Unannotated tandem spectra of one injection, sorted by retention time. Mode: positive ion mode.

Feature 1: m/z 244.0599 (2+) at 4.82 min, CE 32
above 25% of base peak: 85.0285,185.0809
5-25%: 83.0492,101.0601
below 5%: 60.0807,398.0652,88.0389,229.9303,326.0787

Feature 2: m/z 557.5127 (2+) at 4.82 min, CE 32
above 25% of base peak: 86.0967,110.0714,201.1250,84.0444,129.1029,84.0807
5-25%: 441.3207,187.1448,101.0710,610.5901,173.1303,147.0752,632.6121,183.1136

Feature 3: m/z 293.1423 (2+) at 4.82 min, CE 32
above 25% of base peak: 120.0806,110.0716,231.1131,213.1007,284.1391,310.1516,232.6234,235.1205,70.0650
5-25%: 279.0476,223.0824,284.6410,84.0448,83.0599

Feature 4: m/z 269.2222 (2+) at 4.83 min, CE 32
above 25% of base peak: 210.0527,182.0579,81.0700
5-25%: 269.2222,99.0804,112.1122,260.7107,260.2179,84.0811,251.7040,202.6683,129.1390,58.0656,211.1797

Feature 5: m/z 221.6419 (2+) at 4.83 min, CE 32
above 25% of base peak: 116.0706,258.1708,197.1036,102.0916,214.1307,70.0655,123.1175,86.0965,58.0653
5-25%: 161.9628,104.1069,84.9605,81.0700,90.9782

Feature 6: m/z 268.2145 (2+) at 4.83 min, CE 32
above 25% of base peak: 81.0700,99.0805,268.2141,112.1122,201.6597,210.0528,210.1722,84.0809
5-25%: 419.3400,129.1388,259.7015,58.0654,291.2054,98.0963

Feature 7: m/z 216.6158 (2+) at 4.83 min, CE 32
above 25% of base peak: 110.0717,102.0551,84.0445,86.0965,181.0609,136.0758,88.0394,157.0600,98.0235,319.1404,202.9642,172.0608,154.0502
5-25%: 139.0509

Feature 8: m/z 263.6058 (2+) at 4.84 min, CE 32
above 25% of base peak: 206.0925,110.0715,159.0918,246.0884,263.6059,88.0393,255.0956,254.6003
5-25%: 274.1190,206.5940,233.5957,253.0930,132.0813,237.0811

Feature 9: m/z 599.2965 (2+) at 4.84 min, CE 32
above 25% of base peak: 186.1238,599.2977,110.0714,214.1185
5-25%: 141.1023,169.0972,127.0867,984.4764,243.1088,885.4073,590.7883,590.2935,229.1184,546.7761

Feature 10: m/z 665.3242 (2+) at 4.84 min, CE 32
above 25% of base peak: 665.3231
5-25%: 129.1026,691.3365,110.0717,576.3099,227.0674,355.1658
below 5%: 101.0709,819.4240,656.3164,240.1359,477.2407,284.0896,209.0563

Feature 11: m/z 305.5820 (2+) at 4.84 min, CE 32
above 25% of base peak: 130.0653
5-25%: 305.5795,308.0665,218.8688,248.0675,296.5761,131.0696,188.0710
below 5%: 159.0915,481.1028,463.0852,304.0702,334.0852,291.0402

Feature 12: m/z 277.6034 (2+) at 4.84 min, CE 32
above 25% of base peak: 110.0715,84.0445,263.6036,130.0650,206.0908,159.0925,246.0877,254.6002,74.0601,88.0392,231.1142,255.0953
5-25%: 233.5947,235.1692

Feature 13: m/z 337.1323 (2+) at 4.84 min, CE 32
above 25% of base peak: 130.0653,253.0930,120.0655,368.1206,110.0714,74.0601
5-25%: 102.0550,263.6057,225.0976,350.1088,236.0662,56.0498,235.0797,213.0982

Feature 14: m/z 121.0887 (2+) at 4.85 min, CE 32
above 25% of base peak: 84.9598,121.0876,111.0233,97.0077,88.9527,104.9481,93.0698
5-25%: 107.0729,94.0648,106.9643,78.9971,93.0124,148.1133,103.0542

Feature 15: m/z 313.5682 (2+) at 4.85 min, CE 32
above 25% of base peak: 299.0621,186.1241,130.0657,300.0633
5-25%: 91.0543,214.1192,281.0518,254.1511,72.0809,303.1227,127.0879,149.0236,283.0293,169.0976

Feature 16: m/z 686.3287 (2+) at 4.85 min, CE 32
above 25% of base peak: 686.3324,129.1023,110.0716
5-25%: 186.1234,147.0780,677.8006,672.8406,157.0979,101.0711,216.0975,637.2373,181.0601,665.6357,428.1787

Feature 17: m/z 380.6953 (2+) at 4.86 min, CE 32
above 25% of base peak: 72.0808,129.1024,226.1188,70.0289
5-25%: 240.1336,239.1504,84.0808,173.0559,145.0610,361.2071,118.0865,472.2435,489.2672,355.1619

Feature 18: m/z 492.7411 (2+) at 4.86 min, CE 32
above 25% of base peak: 492.7414,110.0714,72.0809
5-25%: 483.7361,426.2215,201.1234,440.2197,229.1181,742.3740,484.2388,378.6849,449.2261,426.7227,243.1090

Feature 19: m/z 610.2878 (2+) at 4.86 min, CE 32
above 25% of base peak: 610.2889
5-25%: 110.0715,186.1237,557.7663,601.7806,543.7679
below 5%: 489.2364,558.2645,214.1186,601.2827,498.2430,566.7762,544.2689,475.2339

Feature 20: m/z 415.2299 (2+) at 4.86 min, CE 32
above 25% of base peak: 393.2166,415.2319,336.6755,393.7199
5-25%: 72.0810,185.0922,186.1234,287.1753,337.1786,127.0867,84.0442,70.0654,102.0554,230.6356

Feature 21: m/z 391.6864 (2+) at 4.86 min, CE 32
above 25% of base peak: 391.6861,72.0809
5-25%: 129.1023,342.1516,383.1731,240.1337,101.0709,683.3043,239.1507,84.0447
below 5%: 368.6820,149.0239,84.0811,361.2107

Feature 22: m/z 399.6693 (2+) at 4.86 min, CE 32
above 25% of base peak: 110.0715,72.0808,186.1237,492.7412,388.5168,443.2115
5-25%: 127.0865,426.2222,169.0977,141.1031,378.6852,493.2428,201.1235,87.0553

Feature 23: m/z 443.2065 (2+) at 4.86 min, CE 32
above 25% of base peak: 110.0714,434.2010
5-25%: 390.6856,376.6875,367.6835,183.1129,434.7027,643.3055,84.0444,399.6895,201.1228,102.0550,378.6843,72.0809

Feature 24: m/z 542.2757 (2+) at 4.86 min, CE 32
above 25% of base peak: 542.2756,110.0714,201.1236,171.1489,84.0444
5-25%: 130.0503,86.0965,147.0771,533.2690,199.1460,673.0450,885.4194,229.1189,101.0708

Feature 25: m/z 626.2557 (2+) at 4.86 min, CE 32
above 25% of base peak: 626.2485,186.1240,110.0713,617.2524
5-25%: 449.1990,617.7531,129.1024,573.7363,594.7582,555.5867,187.1463,595.2536,832.8867,214.1192

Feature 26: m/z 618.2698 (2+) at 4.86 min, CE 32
above 25% of base peak: 618.2706
5-25%: 110.0715,347.1655,609.7585,368.1762,609.2664,338.6536,565.7539,603.2673,129.1022,347.6647
below 5%: 186.1228,610.2565,86.0966

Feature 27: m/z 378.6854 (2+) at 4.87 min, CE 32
above 25% of base peak: 378.6855,110.0715,312.1672,369.6804
5-25%: 326.1639,72.0810,239.1513,335.1705,312.6678,514.2642,486.2681,370.1788,326.6649,129.1025

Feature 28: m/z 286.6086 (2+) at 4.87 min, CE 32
above 25% of base peak: 130.0653,110.0712,263.6058,253.0934,188.0706,72.0809,211.1080,206.0930,129.1030
5-25%: 170.0611,246.0896,159.0919,254.6018,240.1354

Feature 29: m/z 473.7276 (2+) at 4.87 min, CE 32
above 25% of base peak: 159.0764,129.1025,141.0660,187.0719,72.0809,102.0551,760.3896,240.1337,84.0446,361.2086
5-25%: 84.0809,124.0395,239.1503,380.6953

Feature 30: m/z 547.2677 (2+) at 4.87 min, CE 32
above 25% of base peak: 110.0714,547.2687,100.0759
5-25%: 186.1241,156.0766,84.0447,88.0394,497.7350,102.0552,503.7502,106.0500,129.1027,994.4554,538.2598

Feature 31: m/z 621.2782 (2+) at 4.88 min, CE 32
above 25% of base peak: 621.2755
5-25%: 110.0716,129.1022,606.2807,612.7637,186.1240,612.2737,677.3547,156.0761,568.7441,617.2798,719.3752,808.8351,603.7534

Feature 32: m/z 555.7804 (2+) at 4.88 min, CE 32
above 25% of base peak: 186.1239,555.7769,156.0770,214.1185,110.0715,897.4442
5-25%: 141.1023,169.0974,798.3765,449.2251,127.0867,898.4471,669.3311,229.1185

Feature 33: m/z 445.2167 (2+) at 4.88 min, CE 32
above 25% of base peak: 72.0809,129.1023,355.1613,84.0445,240.1340,361.2079
5-25%: 489.2660,337.1502,239.1501,472.2421,118.0863,102.0551,84.0808,383.1570

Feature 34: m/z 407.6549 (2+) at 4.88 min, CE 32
above 25% of base peak: 72.0809,349.1161,407.6506
5-25%: 84.0809,129.1038,350.1411,313.1226,70.0289,358.1212,118.0860,110.0716,291.6052,282.5964,398.6500

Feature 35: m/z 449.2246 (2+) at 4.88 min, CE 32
above 25% of base peak: 449.2251,72.0808,110.0714,156.0769
5-25%: 201.1234,335.1693,229.1183,102.0551,183.1130,669.3318,742.3738,239.1512,112.0871,267.1084

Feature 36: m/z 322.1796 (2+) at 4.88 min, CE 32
above 25% of base peak: 300.1848,243.6430,300.6865
5-25%: 222.6574,129.1023,244.1436,166.1141,86.0965,72.0809,70.0653,70.0288,226.1191,84.0446,291.6712

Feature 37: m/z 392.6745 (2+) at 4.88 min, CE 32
above 25% of base peak: 72.0809,70.0653,392.6759,187.1440,110.0715,129.1028
5-25%: 383.6716,86.0965,84.0445,84.0808,101.0709,55.0544,342.6531,226.1205

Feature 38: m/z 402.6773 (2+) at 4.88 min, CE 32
above 25% of base peak: 402.6783,72.0807,782.3669,110.0716
5-25%: 70.0653,84.0809,129.1023,70.0287,215.7797,396.1407,325.1540,112.1121,324.1663,353.1349

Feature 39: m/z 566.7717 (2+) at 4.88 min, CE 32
above 25% of base peak: 566.7718,498.2422
5-25%: 498.7429,186.1237,110.0714,214.1184,433.7205
below 5%: 156.0770,558.2595,489.7308,489.2359,169.0974,141.1020,178.0589

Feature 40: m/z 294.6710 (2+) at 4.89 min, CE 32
above 25% of base peak: 86.0965,72.0809,129.1028
5-25%: 182.0819,84.0809,239.1514,472.2434,136.0764,240.1357,55.0548,294.6699,355.1595,471.2528
below 5%: 165.0554

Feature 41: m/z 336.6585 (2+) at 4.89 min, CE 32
above 25% of base peak: 110.0715,156.0772,72.0809
5-25%: 310.1770,320.8351,70.0653,127.0869,321.1682,412.2207,102.0553,84.0448,347.6980,338.1703,435.2213

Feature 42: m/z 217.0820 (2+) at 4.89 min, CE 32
above 25% of base peak: 202.9639,203.0159,186.9694,99.0805,189.0219,185.0052,174.9313
5-25%: 160.9175,144.9973,199.0223,84.0442,70.0651,170.9128,188.9538

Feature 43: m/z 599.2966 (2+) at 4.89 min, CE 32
above 25% of base peak: 599.2968,186.1237,110.0716
5-25%: 214.1186,984.4774,141.1020,885.4011,546.7737,169.0973,590.7824,590.2849,127.0871,492.7439,756.3585

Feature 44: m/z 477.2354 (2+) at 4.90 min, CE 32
above 25% of base peak: 110.0713,70.0651,86.0965,84.0440
5-25%: 84.0805,129.1018,130.0506,147.0767,477.2360,72.0807,156.0801,102.0553,679.8613,275.9735

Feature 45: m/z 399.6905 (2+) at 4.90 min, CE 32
above 25% of base peak: 399.6898,110.0714,156.0769,390.6852,72.0809
5-25%: 183.1125,391.1828,186.1252,335.1689,201.1232,102.0553,492.7450,84.0446,367.6876

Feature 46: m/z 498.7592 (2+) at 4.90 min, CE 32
above 25% of base peak: 498.7592,72.0809,171.1492,156.0771,110.0715
5-25%: 798.3763,199.1443,609.8082,449.2249,247.0919,129.1023,84.0445,70.0653,669.3325

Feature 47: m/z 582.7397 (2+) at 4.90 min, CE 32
above 25% of base peak: 582.7422,186.1239,110.0715,156.0769,530.7294
5-25%: 573.7380,214.1184,112.0870,574.2346,560.2392,169.0972,462.2055,141.1022,376.1643

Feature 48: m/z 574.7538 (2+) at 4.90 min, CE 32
above 25% of base peak: 574.7549,347.1659
5-25%: 368.1765,110.0714,506.2260,566.2452,338.6534,565.7513,347.6666,156.0769,396.1519,497.2196,368.6774,432.6964

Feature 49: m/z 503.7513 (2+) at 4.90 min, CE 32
above 25% of base peak: 72.0809,110.0714,100.0758,503.7518,156.0769,907.4321,310.1759,808.3583
5-25%: 213.1236,102.0550,70.0653,454.2164,908.4208,84.0444

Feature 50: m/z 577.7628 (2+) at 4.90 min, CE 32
above 25% of base peak: 577.7629,584.5997,132.0770,243.1077,110.0713,876.3939,187.1442,86.0964,584.9272,876.8894,129.1022,226.0791
5-25%: 84.0443,87.0552

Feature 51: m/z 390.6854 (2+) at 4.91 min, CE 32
above 25% of base peak: 390.6850,110.0715,156.0769
5-25%: 72.0808,183.1126,149.0237,367.6836,84.0443,102.0544,70.0652,186.1239,367.2077,625.2911,112.0867

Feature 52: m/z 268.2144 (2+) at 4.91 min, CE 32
above 25% of base peak: 209.0785,81.0700,99.0805,268.2156,112.1122
5-25%: 201.6599,210.1729,84.0808,419.3399,129.1389,291.2053,259.7039,219.1391,58.0654

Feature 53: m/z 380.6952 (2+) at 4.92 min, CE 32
above 25% of base peak: 72.0808,129.1025,226.1177
5-25%: 70.0296,361.2060,173.0548,84.0807,472.2414,239.1506,118.0868,244.1297,372.1879,101.0720,240.1344

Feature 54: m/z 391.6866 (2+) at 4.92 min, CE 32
above 25% of base peak: 149.0233,110.0715,72.0810,391.6880
5-25%: 307.1646,355.1871,167.0341,84.0447,230.1391,156.0773,373.1943,71.0860,57.0705,74.2976

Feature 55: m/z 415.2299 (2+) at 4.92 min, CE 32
above 25% of base peak: 393.2168,415.2304,336.6748,393.7177
5-25%: 185.0921,70.0652,84.0445,86.0963,287.1775,337.1765,222.6561,201.1237,358.6905,72.0808

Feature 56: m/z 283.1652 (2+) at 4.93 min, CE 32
above 25% of base peak: 283.1653,285.0101,260.1618,301.0601,251.1567,219.1493,110.0710,228.1534,260.6649
5-25%: 268.9818,265.0229,251.6566,274.1617,255.0393

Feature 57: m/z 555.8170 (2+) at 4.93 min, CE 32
above 25% of base peak: 186.1240,201.1230,110.0714,84.0445,86.0965,130.0500,156.0772,214.1183,147.0759,897.4370
5-25%: 141.1026,229.1186,798.3699,129.1020

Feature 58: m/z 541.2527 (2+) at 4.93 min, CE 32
above 25% of base peak: 110.0714,84.0444,201.1235,86.0964,129.1022,130.0504,84.0809
5-25%: 227.1382,156.0773,147.0765,101.0715,102.0550,141.1033,541.2570

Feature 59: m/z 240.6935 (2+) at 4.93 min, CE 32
above 25% of base peak: 223.1754,214.1694,231.6879,222.6832
5-25%: 223.6769,167.1304,227.0212,165.1337,232.1874,58.0654,229.0009,214.6708,240.6949,112.1125

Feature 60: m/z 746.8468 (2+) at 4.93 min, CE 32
above 25% of base peak: 746.8531,110.0717,129.1028,136.0756,741.8569
5-25%: 259.0929,767.0331,147.0758,195.0842,241.0810,130.0496,800.0601,741.6055,471.1709

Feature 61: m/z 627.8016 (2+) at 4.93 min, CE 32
above 25% of base peak: 110.0716,129.1028,186.1248,136.0756,156.0767
5-25%: 724.8710,130.0502,723.1220,185.1635,620.3055,147.0773,101.0709,302.7950,670.3323

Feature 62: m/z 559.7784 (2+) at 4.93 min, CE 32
above 25% of base peak: 110.0716,84.0447,84.0807,129.1026,136.0741
5-25%: 86.0966,443.3340,201.1251,101.0713,111.0747,182.0835,541.4138,555.7515,559.7811

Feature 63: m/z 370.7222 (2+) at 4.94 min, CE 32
above 25% of base peak: 201.1235,110.0712,449.2272,72.0806,86.0961,441.7584,539.0565,156.0756,122.2411,69.1540

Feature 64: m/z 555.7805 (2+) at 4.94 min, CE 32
above 25% of base peak: 201.1234,110.0714,84.0443,130.0501,86.0964,147.0768
5-25%: 129.1027,186.1230,229.1189,101.0716,141.1025,84.0805,659.0037,692.3488

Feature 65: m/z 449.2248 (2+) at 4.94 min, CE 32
above 25% of base peak: 449.2245,72.0809,110.0714,156.0772
5-25%: 201.1233,335.1649,229.1191,84.0810,84.0445,669.3304,742.3716,102.0552,267.1111
below 5%: 70.0652

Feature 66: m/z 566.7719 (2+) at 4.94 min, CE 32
above 25% of base peak: 110.0717,129.1022,84.0809,84.0442,136.0755,498.2444,201.1259
5-25%: 101.0709,86.0966,147.0766,498.7448,130.0493,198.1237,129.0676

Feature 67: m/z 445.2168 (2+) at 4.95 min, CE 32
above 25% of base peak: 84.0445,110.0712,201.1226,86.0963,129.1020,72.0810,84.0812,130.0501
5-25%: 102.0545,355.1605,101.0715,147.0775,241.0827,88.0396

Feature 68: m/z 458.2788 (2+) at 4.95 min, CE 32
above 25% of base peak: 458.2799,86.0965,129.1023,84.0808,204.1345
5-25%: 215.1391,673.4279,243.1346,315.1663,545.3290,432.2450,110.0720,240.1340,333.1760

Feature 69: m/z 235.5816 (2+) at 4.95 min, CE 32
above 25% of base peak: 190.1226,235.5815,187.0731,199.0737,199.5725
5-25%: 178.0690,190.5669,86.0969,213.0710,243.0296,163.0640,187.5724,164.5644,207.0309

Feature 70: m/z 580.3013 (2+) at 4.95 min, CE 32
above 25% of base peak: 231.0975,203.1022,129.1025,360.1406,110.0715,588.3082,147.0764,687.3721,84.0808,473.2243,130.0510,84.0451,243.1433
5-25%: 140.0711

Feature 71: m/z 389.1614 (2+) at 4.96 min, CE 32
above 25% of base peak: 150.0586,84.0445,240.0983,129.0660,106.0499,159.0902,130.0662,104.0529,110.0708,212.1019
5-25%: 261.0887,86.0965,132.0781,60.0442

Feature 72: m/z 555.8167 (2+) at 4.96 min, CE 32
above 25% of base peak: 201.1236,110.0713,84.0444,130.0500,86.0964,147.0764
5-25%: 129.1021,186.1234,692.3614,659.3453,229.1179,659.0171,686.3574,653.3381

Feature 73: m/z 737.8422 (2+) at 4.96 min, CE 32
above 25% of base peak: 715.8489,716.3374
5-25%: 737.8508,185.0932,129.1019,552.2785,691.3360,576.3098,213.0874,477.2418
below 5%: 819.4221,609.8041,728.8056,110.0716

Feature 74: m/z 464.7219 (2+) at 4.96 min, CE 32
above 25% of base peak: 110.0706,129.1016,419.8528,84.0443,72.0808,86.0969,300.6736,84.0813
5-25%: 860.7982,426.8796,70.0652,484.2954,200.4935

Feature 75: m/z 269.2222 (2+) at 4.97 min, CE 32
above 25% of base peak: 81.0700,112.1120,99.0805,269.2209,84.0808,210.0826,260.7090,129.1389,202.6668,421.3553
5-25%: 58.0654,98.0962,211.1824,293.2223

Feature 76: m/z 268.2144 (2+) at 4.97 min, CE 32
above 25% of base peak: 209.0785
5-25%: 112.1123,128.1126,84.0809,81.0700,268.2150,119.5995,99.0805,129.1387,98.0968,259.7045,72.0444,58.0657,201.6590

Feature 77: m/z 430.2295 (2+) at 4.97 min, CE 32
above 25% of base peak: 72.0808,171.1492,661.3152
5-25%: 199.1441,532.2732,201.1238,662.3151,760.3826,183.1128
below 5%: 112.0867,229.1196,416.1757,70.0651,433.1959

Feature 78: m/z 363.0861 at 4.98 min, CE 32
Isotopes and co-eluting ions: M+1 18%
above 25% of base peak: 349.0709,331.0603,238.0389,313.0506,225.0179
5-25%: 257.0061,303.0632,220.0283,243.0296,256.0487,275.0191,287.0703,170.0126,188.0223

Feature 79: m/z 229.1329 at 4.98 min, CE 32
above 25% of base peak: 116.0706,86.0964
5-25%: 70.0652

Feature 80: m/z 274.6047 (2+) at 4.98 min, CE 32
above 25% of base peak: 136.0760,107.0493,247.1071,252.0938,274.6051,84.0446
5-25%: 237.0908,121.0283,167.0330,86.0959,197.0453,252.5976,202.0864,179.0330

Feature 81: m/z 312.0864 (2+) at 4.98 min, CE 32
above 25% of base peak: 136.0760,182.0816,349.0706,293.1129,331.0592,247.1077,294.1313,165.0546,238.0393,225.0179
5-25%: 84.0442,367.0809,276.1224,248.1235

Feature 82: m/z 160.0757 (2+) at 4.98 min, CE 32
above 25% of base peak: 160.0755,84.9598,118.0654,145.9664
5-25%: 83.9298,145.9975,132.9563,132.0816,133.0171,51.9403,163.9770,96.9374,144.9583,67.9350

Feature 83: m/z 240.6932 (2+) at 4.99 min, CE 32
above 25% of base peak: 227.0213,229.0009,226.0493,223.1755,243.0204
5-25%: 84.0449,214.1705,181.9178,259.0497,210.9899,211.0296,128.0708,212.0280,148.1138

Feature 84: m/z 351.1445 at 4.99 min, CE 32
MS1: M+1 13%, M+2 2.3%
above 25% of base peak: 351.1444
below 5%: 333.1348

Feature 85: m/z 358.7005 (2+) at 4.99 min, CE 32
above 25% of base peak: 72.0809,171.1494,518.2574,403.2304
5-25%: 274.1871,199.1445,187.1081,287.1347,617.3268,55.0545,519.2648,136.0762,239.1507,70.0652

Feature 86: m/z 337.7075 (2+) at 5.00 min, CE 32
above 25% of base peak: 203.1029,444.3156,74.0601,147.1129,231.0978,72.0809,213.0245,246.1805,129.1030,140.0707,130.0863,199.1431,84.0443,171.1500

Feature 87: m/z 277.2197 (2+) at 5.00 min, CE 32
above 25% of base peak: 128.1128,84.0810,119.5992,112.1119,231.1121,129.1392,72.0446
5-25%: 259.2109,268.2137,98.0964,259.7067,58.0657,229.2390,218.8674

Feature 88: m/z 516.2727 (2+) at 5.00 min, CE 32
above 25% of base peak: 203.1029,231.0976,129.1023,159.1130,555.5875,187.1449,360.1406,72.0809,84.0809,86.0965,226.1191,460.2529,110.0716,84.0445

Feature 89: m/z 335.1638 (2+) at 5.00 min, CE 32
above 25% of base peak: 110.0715,187.1066,251.1516,74.0600,70.0652,324.1664,118.0501,205.0837
5-25%: 160.0602,437.2406,159.0767,166.0620,86.0966,300.1553

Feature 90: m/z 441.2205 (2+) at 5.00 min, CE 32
above 25% of base peak: 201.1237,110.0714,86.0965,512.2866,441.2193,129.1027,512.6154,84.0809
5-25%: 88.0395,84.0450,183.1138,159.0770,70.0652,506.2845

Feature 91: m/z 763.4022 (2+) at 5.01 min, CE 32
above 25% of base peak: 763.4017
5-25%: 129.1025,110.0718,633.8437,690.3805,147.0775,681.3633
below 5%: 533.7872,171.1505,749.0214,126.0548,486.2608,754.8890,260.1638

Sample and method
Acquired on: Thermo Q Exactive HF-X Orbitrap
Run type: pooled QC
Sample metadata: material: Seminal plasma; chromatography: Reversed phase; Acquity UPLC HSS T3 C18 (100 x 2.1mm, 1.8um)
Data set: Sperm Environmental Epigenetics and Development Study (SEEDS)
